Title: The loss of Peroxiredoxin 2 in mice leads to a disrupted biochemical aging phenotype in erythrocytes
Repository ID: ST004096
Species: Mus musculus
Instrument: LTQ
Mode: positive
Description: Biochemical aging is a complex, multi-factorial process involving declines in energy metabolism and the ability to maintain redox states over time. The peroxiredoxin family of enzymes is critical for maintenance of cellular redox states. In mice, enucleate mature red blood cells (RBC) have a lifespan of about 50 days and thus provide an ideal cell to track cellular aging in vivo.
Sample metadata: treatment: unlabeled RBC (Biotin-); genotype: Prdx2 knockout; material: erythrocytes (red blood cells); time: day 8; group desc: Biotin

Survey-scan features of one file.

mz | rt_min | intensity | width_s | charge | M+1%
653.4 | 5.27 | 1.6e4 | 6 | - | -
826.4 | 5.27 | 1.2e4 | 4 | - | -
829.5 | 5.27 | 5.5e4 | 7 | - | -
572.3 | 5.27 | 4.8e4 | 3 | 1 | 58
674.4 | 5.27 | 4.3e4 | 2 | 1 | 42
439.4 | 5.27 | 4.3e4 | 6 | - | -
831.2 | 5.27 | 4.1e4 | 5 | - | -
532.0 | 5.27 | 3.1e4 | 7 | - | -
685.5 | 5.27 | 2.6e4 | 6 | - | -
877.1 | 5.27 | 2.2e4 | 4 | 1 | 62
503.3 | 5.27 | 2.1e4 | 6 | - | -
605.4 | 5.27 | 1.9e4 | 2 | - | -
850.6 | 5.27 | 1.8e4 | 8 | - | -
522.4 | 5.27 | 1.8e4 | 4 | - | -
499.3 | 5.27 | 1.7e4 | 3 | - | -
694.7 | 5.27 | 1.1e4 | 2 | - | -
373.1 | 5.28 | 4.6e4 | 2 | - | -
753.6 | 5.28 | 4.5e4 | 3 | - | -
332.1 | 5.28 | 4.1e4 | 6 | - | -
407.8 | 5.28 | 3.6e4 | 5 | - | -
725.1 | 5.28 | 3.5e4 | 5 | - | -
196.1 | 5.28 | 3.2e4 | 20 | - | -
744.6 | 5.28 | 2.7e4 | 4 | - | -
502.2 | 5.28 | 2.0e4 | 8 | - | -
867.2 | 5.28 | 1.8e4 | 2 | - | -
642.6 | 5.28 | 1.6e4 | 6 | - | -
460.3 | 5.28 | 1.4e4 | 7 | - | -
564.4 | 5.28 | 1.2e4 | 3 | - | -
289.3 | 5.29 | 6.2e4 | 2 | - | -
273.2 | 5.29 | 5.0e4 | 2 | - | -
751.3 | 5.29 | 4.1e4 | 6 | - | -
745.6 | 5.29 | 3.2e4 | 2 | - | -
310.2 | 5.29 | 3.1e4 | 5 | - | -
518.0 | 5.29 | 2.1e4 | 3 | - | -
582.5 | 5.29 | 1.9e4 | 2 | - | -
650.2 | 5.29 | 1.8e4 | 2 | - | -
190.2 | 5.29 | 1.3e4 | 8 | - | -
295.3 | 5.29 | 6.2e4 | 3 | - | -
719.0 | 5.29 | 6.2e4 | 3 | - | -
713.9 | 5.29 | 4.8e4 | 4 | - | -
